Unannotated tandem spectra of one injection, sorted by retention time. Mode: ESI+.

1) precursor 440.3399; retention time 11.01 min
strong (>30%): 319.194 337.205 338.206
medium (5-30%): 133.100 320.197 341.207 355.214
weak (<5%): 95.084 97.102 109.100 111.086 111.117 119.080 135.116 149.135 153.021 153.124 155.080 169.120 179.135 189.158 203.184 217.079 246.227 323.186 335.189 339.212 356.219

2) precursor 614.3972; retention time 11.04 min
strong (>30%): 334.159 335.165 352.175
medium (5-30%): 155.988 165.968 170.000 178.046 184.017 206.038 213.041 224.051 236.051 238.065 248.058 275.074 276.080 277.087 278.094 291.102 295.099 296.103 309.112 332.149 333.147 336.168 337.168 337.202 353.177

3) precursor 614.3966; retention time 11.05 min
strong (>30%): 334.159 335.163
medium (5-30%): 127.993 141.970 169.998 176.032 224.049 225.049 228.058 238.067 239.068 255.069 263.076 264.072 276.075 277.087 278.096 290.094 291.094 295.097 303.096 319.198 332.145 333.144 336.169 337.170 353.177 389.271

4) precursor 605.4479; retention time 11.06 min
strong (>30%): 325.211
medium (5-30%): 319.195 320.189 323.185 326.214 327.220 337.210 339.216 341.199 342.195
weak (<5%): 133.101 140.081 175.157 215.087 279.100 306.238 321.227 322.238 324.187 328.226 335.168 338.220 339.184 345.202 367.191 369.203 501.398 508.132

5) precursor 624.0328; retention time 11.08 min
strong (>30%): 622.029
medium (5-30%): 540.006 558.016
weak (<5%): 343.193 393.970 455.990 475.995 477.988 624.034

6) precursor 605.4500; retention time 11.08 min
strong (>30%): 325.211
medium (5-30%): 304.220 319.197 321.199 323.191 326.214 327.219 337.208 341.194 387.220
weak (<5%): 99.076 177.175 191.138 209.127 235.093 255.060 261.106 269.113 327.351 328.206 338.209 339.213 353.195 359.201 367.200 369.223 478.353 519.278

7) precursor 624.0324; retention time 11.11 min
strong (>30%): 622.029
medium (5-30%): 477.990 540.005 558.017
weak (<5%): 393.969 413.977 415.971 455.986 475.993 624.030

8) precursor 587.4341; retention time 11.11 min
strong (>30%): 319.194 337.206
medium (5-30%): 184.067 238.072 250.138 307.196 309.283 313.374 320.198 321.194 323.184 326.221 329.952 334.181 338.205 339.207 341.316 345.203 355.216 442.238 448.049 455.796 456.004 475.989 491.677 495.994 505.341 585.404

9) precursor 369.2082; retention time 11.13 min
strong (>30%): 369.209
medium (5-30%): 107.082 157.017 159.011 171.036 174.893 191.000 225.079 246.069 246.109 247.934 251.101 261.975 263.091 269.146 273.107 279.128 285.116 297.985 306.998 308.993 310.898 313.941 321.201 325.207 327.999 341.199 341.244

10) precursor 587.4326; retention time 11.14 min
strong (>30%): 319.192 337.205
medium (5-30%): 125.092 186.954 222.075 239.058 282.053 296.941 307.194 318.073 320.157 320.196 325.199 325.291 331.157 338.210 343.222 353.113 355.212 356.215 370.238 384.039 396.776 423.154 433.153 445.143 494.192 584.345

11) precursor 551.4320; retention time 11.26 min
strong (>30%): 257.247 295.194 296.197 313.204 331.213
medium (5-30%): 95.086 101.093 121.100 170.037 185.154 223.099 258.251 275.260 276.209 276.712 285.224 294.227 297.197 299.180 303.236 313.375 314.208 315.206 331.278 332.216 349.218 443.142
weak (<5%): 350.183

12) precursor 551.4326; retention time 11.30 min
strong (>30%): 295.195 313.204 331.214
medium (5-30%): 257.245 258.251 285.226 296.197 314.208 332.217 349.229 551.426
weak (<5%): 56.022 95.086 109.104 215.100 216.209 255.120 275.253 276.214 285.728 294.236 297.202 303.228 303.736 313.261 315.221 333.219 548.360

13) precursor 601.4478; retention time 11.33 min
strong (>30%): 345.210 363.222
medium (5-30%): 301.212 302.217 346.214 347.211 364.223
weak (<5%): 109.102 165.165 181.021 240.238 267.092 314.230 321.162 329.228 343.188 343.965 349.197 363.127 364.277 367.192 441.104 448.163 476.736 509.025 541.215 567.287 599.427

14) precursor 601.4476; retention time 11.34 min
strong (>30%): 345.210 346.211 363.220
medium (5-30%): 301.209 302.210 364.224
weak (<5%): 70.962 109.098 129.989 139.156 163.148 239.241 271.994 292.214 303.211 307.109 311.028 321.212 333.243 344.977 345.735 365.222 370.215 414.965 548.774 551.280 556.460 583.521

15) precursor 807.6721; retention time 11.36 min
strong (>30%): 295.195 313.205 331.215
medium (5-30%): 59.971 126.058 146.988 184.074 296.201 297.199 310.253 314.204 315.085 332.220 349.241 354.659 370.763 416.178 448.272 474.271 536.221 551.434 552.443 569.438 614.006 624.490 704.321 787.500 796.490

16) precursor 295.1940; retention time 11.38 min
strong (>30%): 109.099 257.246 295.192
medium (5-30%): 81.896 95.088 103.075 121.098 125.070 133.098 135.122 137.070 137.133 139.114 140.085 173.158 174.891 176.109 179.098 187.164 190.050 195.933 201.110 214.932 221.156 226.159 239.181 243.892 281.792

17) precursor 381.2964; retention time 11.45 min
strong (>30%): 295.194 313.203 331.216
medium (5-30%): 121.100 125.097 177.056 178.050 189.039 203.099 219.207 229.949 247.930 276.069 279.217 291.999 293.021 296.195 297.193 299.183 313.962 314.207 315.204 317.201 332.224 333.244 339.983 342.247 360.249

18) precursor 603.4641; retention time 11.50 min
strong (>30%): 321.209 339.220 357.232
medium (5-30%): 322.214 340.223 341.225 358.232
weak (<5%): 163.146 319.201 323.217

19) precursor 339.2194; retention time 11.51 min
strong (>30%): 321.208 339.218
medium (5-30%): 97.097 112.956 112.990 127.985 131.003 138.980 140.985 142.993 149.145 154.996 156.978 165.985 168.016 169.014 170.999 180.039 181.053 184.985 189.006 205.086 227.097 267.096 281.836 295.184 313.199 322.208

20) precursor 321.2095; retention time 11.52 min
strong (>30%): 163.146 321.209
medium (5-30%): 95.085 97.060 107.019 109.100 110.975 121.097 123.117 127.112 135.115 147.048 147.995 149.135 153.128 165.163 181.052 189.037 199.057 204.067 241.106 247.239 251.141 265.253 269.141 287.152 289.729 301.170

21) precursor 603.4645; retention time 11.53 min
strong (>30%): 321.209 339.219
medium (5-30%): 322.212 340.222 357.230 358.234
weak (<5%): 341.224

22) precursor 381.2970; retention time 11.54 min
strong (>30%): 170.995 174.990 176.982 181.050 185.010 189.005 199.008 199.026 203.021 338.169
medium (5-30%): 143.000 145.015 152.996 153.020 155.987 156.979 157.016 158.971 167.036 172.990 183.047 186.015 187.004 191.001 195.049 201.023 213.042 339.223

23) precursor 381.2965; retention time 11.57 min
strong (>30%): 170.994 172.988 185.011 187.004 189.004 199.000 199.026
medium (5-30%): 98.972 131.001 132.995 139.003 153.021 155.003 156.981 167.038 168.999 174.986 176.987 181.050 184.985 185.046 191.001 201.020 203.017 227.035 337.169 339.216 381.297

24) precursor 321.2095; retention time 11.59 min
strong (>30%): 321.209
medium (5-30%): 47.077 86.118 91.058 95.084 97.100 105.008 107.085 110.978 111.077 111.117 124.991 125.098 133.002 135.113 149.131 153.122 163.146 167.143 171.145 177.164 191.181 207.040 224.102 245.115 247.239 265.257 305.231

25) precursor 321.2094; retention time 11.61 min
strong (>30%): 321.208
medium (5-30%): 93.068 95.087 97.062 97.102 99.082 107.083 110.975 111.113 115.118 121.102 123.118 149.131 151.044 151.143 152.892 153.132 154.071 163.146 167.066 177.165 181.158 191.181 223.101 231.097 241.110 247.242 265.141

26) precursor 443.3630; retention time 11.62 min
strong (>30%): 321.210 322.206 339.219 340.224
medium (5-30%): 95.097 109.981 110.979 111.115 139.102 149.104 156.997 177.159 209.078 213.120 252.135 265.255 266.920 287.148 329.056 341.195 341.294 347.076 347.729 357.234 399.208 415.099 441.312 441.347

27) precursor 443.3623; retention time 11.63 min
strong (>30%): 321.207 339.221 340.220
medium (5-30%): 97.068 105.068 135.116 139.107 167.041 170.931 177.162 193.075 194.202 204.067 223.102 223.206 276.128 295.171 322.212 328.695 341.214 356.257 357.226 358.235 359.241 361.223 365.170 367.234 426.263

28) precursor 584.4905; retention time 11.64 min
strong (>30%): 321.209 339.221
medium (5-30%): 109.104 135.119 149.053 191.175 223.200 225.095 247.241 248.925 261.917 283.157 299.137 305.224 322.214 323.244 339.382 340.224 342.262 346.183 357.230 358.230 436.976 455.996 476.012 478.232 519.273 558.020

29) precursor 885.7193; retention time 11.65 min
strong (>30%): 321.210 339.220
medium (5-30%): 283.017 322.210 340.225 357.230 603.465 604.472
weak (<5%): 253.172 323.214 337.216 339.353 358.243 601.436 603.541 605.490 627.527

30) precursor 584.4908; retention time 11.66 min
strong (>30%): 299.139 321.206 339.219 340.227 357.232
medium (5-30%): 46.011 123.117 155.016 182.096 184.970 224.105 228.933 258.876 265.253 271.138 272.155 291.068 322.209 324.236 327.232 330.202 341.100 341.260 407.242 425.154 426.144 509.605 558.021

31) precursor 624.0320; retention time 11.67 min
strong (>30%): 622.029
medium (5-30%): 540.004
weak (<5%): 393.970 413.974 415.973 455.985 475.992 477.988 558.016 624.028

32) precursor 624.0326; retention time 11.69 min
strong (>30%): 622.029
medium (5-30%): 393.970 477.989 540.007 558.012
weak (<5%): 413.974 455.984 475.991 624.030

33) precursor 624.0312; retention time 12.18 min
strong (>30%): 622.029
medium (5-30%): 540.003 558.014
weak (<5%): 331.953 393.971 455.986 475.993 477.989 624.032

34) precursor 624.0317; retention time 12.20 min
strong (>30%): 622.029
medium (5-30%): 540.004
weak (<5%): 331.952 393.969 413.974 455.987 475.995 477.990 541.008 558.017 624.033

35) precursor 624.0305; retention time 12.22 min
strong (>30%): 622.029
medium (5-30%): 540.005 558.015
weak (<5%): 331.954 393.969 455.985 475.993 477.988 624.034

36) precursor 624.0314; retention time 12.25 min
strong (>30%): 622.028
medium (5-30%): 393.968 477.987 540.005 558.015
weak (<5%): 413.976 455.986 475.994 541.007 624.035

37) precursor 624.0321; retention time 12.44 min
strong (>30%): 622.029
medium (5-30%): 540.003
weak (<5%): 351.957 393.969 413.978 415.976 455.985 475.992 477.986 541.007 558.018

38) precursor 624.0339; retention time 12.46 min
strong (>30%): 622.028
medium (5-30%): 477.991 540.005
weak (<5%): 393.971 413.977 415.972 455.988 475.994 541.010 558.019 624.035

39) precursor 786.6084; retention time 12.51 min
strong (>30%): 184.072
medium (5-30%): 64.002 107.968 109.100 114.089 124.994 226.875 228.286 262.926 330.849 335.160 350.861 387.342 398.335 399.961 432.937 441.505 442.728 496.812 534.076 573.704 576.845 604.537 604.628 626.008 702.717 753.987 786.606

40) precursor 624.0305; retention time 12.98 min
strong (>30%): 622.028
medium (5-30%): 477.989 540.005
weak (<5%): 393.968 415.972 455.985 475.995 558.018 624.036

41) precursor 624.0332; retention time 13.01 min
strong (>30%): 622.029
medium (5-30%): 477.989 540.006
weak (<5%): 331.956 393.970 415.971 455.988 475.996 541.009 558.014 624.034

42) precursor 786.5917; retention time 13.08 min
strong (>30%): 184.073
medium (5-30%): 111.115 123.114 124.997 126.056 164.006 166.062 184.146 185.076 203.036 203.175 216.918 250.907 313.285 322.250 337.273 340.284 341.375 342.310 382.037 383.142 396.724 415.218 506.384 603.549 605.553 648.621 786.596

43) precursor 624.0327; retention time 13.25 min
strong (>30%): 622.029
medium (5-30%): 477.988 540.004
weak (<5%): 393.970 413.977 415.971 455.986 475.993 541.005 558.014 624.031

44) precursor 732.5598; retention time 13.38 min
strong (>30%): 184.072
medium (5-30%): 124.996 137.852 185.075 189.006 223.156 239.243 240.945 264.872 284.808 334.964 339.290 346.797 361.918 447.010 460.947 490.703 502.750 511.737 529.436 549.483 554.510 569.456 583.672 591.521 594.565 635.987 698.445

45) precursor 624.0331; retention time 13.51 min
strong (>30%): 622.029
medium (5-30%): 477.991 540.007 558.016
weak (<5%): 331.952 393.972 413.976 415.967 455.984 475.993 541.006 624.034

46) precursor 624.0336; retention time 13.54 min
strong (>30%): 622.028
medium (5-30%): 540.004
weak (<5%): 393.969 413.976 455.986 475.994 477.988 558.015 624.035

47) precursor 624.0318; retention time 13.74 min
strong (>30%): 622.029
medium (5-30%): 540.005 558.011
weak (<5%): 393.970 413.980 415.974 455.987 475.991 477.989 541.007 624.034

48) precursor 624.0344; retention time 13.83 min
strong (>30%): 622.029
medium (5-30%): 477.989 540.002
weak (<5%): 331.953 393.969 415.973 455.989 475.992 558.016 624.035

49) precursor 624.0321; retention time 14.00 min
strong (>30%): 622.029
medium (5-30%): 540.007
weak (<5%): 393.971 413.974 415.976 455.984 475.995 477.990 541.008 558.014 624.031

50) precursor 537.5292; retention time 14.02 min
strong (>30%): 264.269 281.295 282.280 283.279
medium (5-30%): 167.033 184.884 200.952 218.913 224.833 242.006 254.247 268.904 283.325 284.274 284.311 290.787 299.307 300.305 312.131 318.787 326.077 331.882 336.798 337.796 352.799 369.778 496.269 519.531

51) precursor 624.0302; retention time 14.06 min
strong (>30%): 622.029
medium (5-30%): 477.989 540.006 558.018
weak (<5%): 331.956 393.972 455.987 475.990 541.008 624.034

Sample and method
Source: Mus musculus
Mass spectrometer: maXis
Study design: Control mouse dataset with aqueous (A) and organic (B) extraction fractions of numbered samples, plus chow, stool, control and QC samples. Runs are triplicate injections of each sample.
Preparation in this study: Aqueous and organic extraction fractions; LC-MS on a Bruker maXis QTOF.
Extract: aqueous
Project: Mouse dataset
Accession: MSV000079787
